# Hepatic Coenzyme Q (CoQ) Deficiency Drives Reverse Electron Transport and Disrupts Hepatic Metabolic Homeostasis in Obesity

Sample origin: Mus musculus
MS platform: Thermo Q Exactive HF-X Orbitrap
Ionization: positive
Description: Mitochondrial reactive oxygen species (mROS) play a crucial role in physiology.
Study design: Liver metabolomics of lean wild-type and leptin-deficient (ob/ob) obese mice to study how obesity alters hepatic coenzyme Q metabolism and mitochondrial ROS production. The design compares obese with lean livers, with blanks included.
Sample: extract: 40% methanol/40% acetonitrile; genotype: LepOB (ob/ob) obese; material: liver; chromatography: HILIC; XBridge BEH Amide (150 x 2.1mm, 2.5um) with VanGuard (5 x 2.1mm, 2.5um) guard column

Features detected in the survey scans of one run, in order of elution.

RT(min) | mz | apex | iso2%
8.25 | 178.142 | 1.6e4 | -
8.25 | 139.972 | 1.5e4 | -
8.25 | 206.067 | 1.5e4 | -
8.28 | 227.034 | 2.0e5 | -
8.28 | 361.059 | 1.0e5 | -
8.28 | 253.999 | 9.0e4 | -
8.28 | 247.982 | 8.4e4 | -
8.28 | 268.011 | 8.0e4 | -
8.28 | 383.041 | 7.8e4 | -
8.28 | 170.043 | 7.6e4 | -
8.28 | 289.992 | 7.4e4 | -
8.28 | 377.024 | 7.1e4 | -
8.28 | 355.042 | 6.5e4 | -
8.28 | 249.016 | 6.5e4 | -
8.28 | 430.162 | 5.7e4 | -
8.28 | 381.079 | 5.3e4 | -
8.28 | 399.006 | 4.9e4 | -
8.28 | 207.989 | 4.6e4 | -
8.28 | 152.032 | 4.0e4 | -
8.28 | 313.954 | 3.8e4 | -
8.28 | 246.029 | 3.7e4 | -
8.28 | 375.099 | 3.2e4 | -
8.28 | 353.946 | 2.6e4 | -
8.28 | 156.077 | 2.2e4 | -
8.28 | 263.038 | 2.1e4 | -
8.28 | 297.202 | 2.1e4 | -
8.28 | 287.974 | 2.0e4 | -
8.28 | 438.999 | 2.0e4 | -
8.28 | 142.087 | 1.9e4 | -
8.28 | 188.176 | 1.9e4 | -
8.28 | 204.017 | 1.9e4 | -
8.28 | 268.996 | 1.6e4 | -
8.28 | 251.056 | 1.4e4 | -
8.28 | 239.216 | 1.4e4 | -
8.30 | 365.105 | 1.7e5 | -
8.30 | 176.067 | 1.3e5 | -
8.30 | 359.124 | 1.2e5 | -
8.30 | 281.048 | 5.9e4 | -
8.30 | 419.918 | 1.9e4 | -
8.30 | 359.963 | 1.7e4 | -
8.30 | 129.066 | 1.6e4 | -
8.30 | 446.136 | 1.6e4 | -
8.32 | 666.132 | 1.6e5 | -
8.32 | 290.135 | 9.0e4 | -
8.32 | 364.128 | 4.4e4 | -
8.32 | 241.050 | 3.4e4 | -
8.32 | 144.951 | 3.1e4 | -
8.32 | 253.176 | 1.6e4 | -
8.32 | 347.102 | 1.4e4 | -
8.32 | 395.196 | 1.4e4 | -
8.34 | 170.093 | 1.6e5 | -
8.34 | 97.992 | 1.5e5 | -
8.34 | 334.186 | 6.8e4 | -
8.34 | 179.995 | 4.4e4 | -
8.34 | 145.015 | 3.0e4 | -
8.34 | 170.129 | 2.7e4 | -
8.34 | 325.113 | 2.4e4 | -
8.34 | 293.103 | 2.3e4 | -
8.34 | 118.123 | 1.5e4 | -
8.37 | 174.082 | 1.3e5 | -
8.37 | 129.052 | 5.6e4 | -
8.37 | 146.165 | 2.5e4 | -
8.37 | 175.985 | 2.5e4 | -
8.37 | 195.172 | 1.8e4 | -
8.37 | 263.135 | 1.6e4 | -
8.39 | 360.150 | 7.6e4 | -
8.39 | 200.975 | 4.7e4 | -
8.39 | 214.002 | 2.5e4 | -
8.39 | 240.967 | 2.3e4 | -
8.39 | 276.961 | 2.3e4 | -
8.39 | 306.939 | 2.1e4 | -
8.39 | 254.979 | 2.0e4 | -
8.39 | 184.046 | 2.0e4 | -
8.39 | 234.950 | 1.5e4 | -
8.41 | 178.993 | 7.0e4 | -
8.41 | 140.997 | 4.9e4 | -
8.41 | 156.979 | 2.3e4 | -
8.41 | 193.131 | 1.8e4 | -
8.43 | 222.080 | 1.7e5 | -
8.43 | 226.988 | 2.0e4 | -
8.46 | 156.102 | 6.7e4 | -
8.46 | 286.943 | 4.8e4 | -
8.46 | 168.150 | 1.9e4 | -
8.48 | 138.968 | 1.5e5 | -
8.48 | 220.971 | 1.4e5 | -
8.48 | 244.932 | 1.1e5 | -
8.48 | 204.940 | 1.1e5 | -
8.48 | 274.910 | 5.8e4 | -
8.48 | 368.946 | 2.5e4 | -
8.48 | 308.886 | 2.3e4 | -
8.48 | 338.145 | 1.9e4 | -
8.48 | 99.979 | 1.8e4 | -
8.48 | 450.844 | 1.7e4 | -
8.48 | 178.960 | 1.6e4 | -
8.50 | 202.922 | 1.4e5 | -
8.50 | 199.039 | 6.0e4 | -
8.50 | 142.035 | 5.7e4 | -
8.50 | 176.023 | 4.0e4 | -
8.50 | 326.935 | 3.6e4 | -
8.50 | 344.985 | 3.5e4 | -
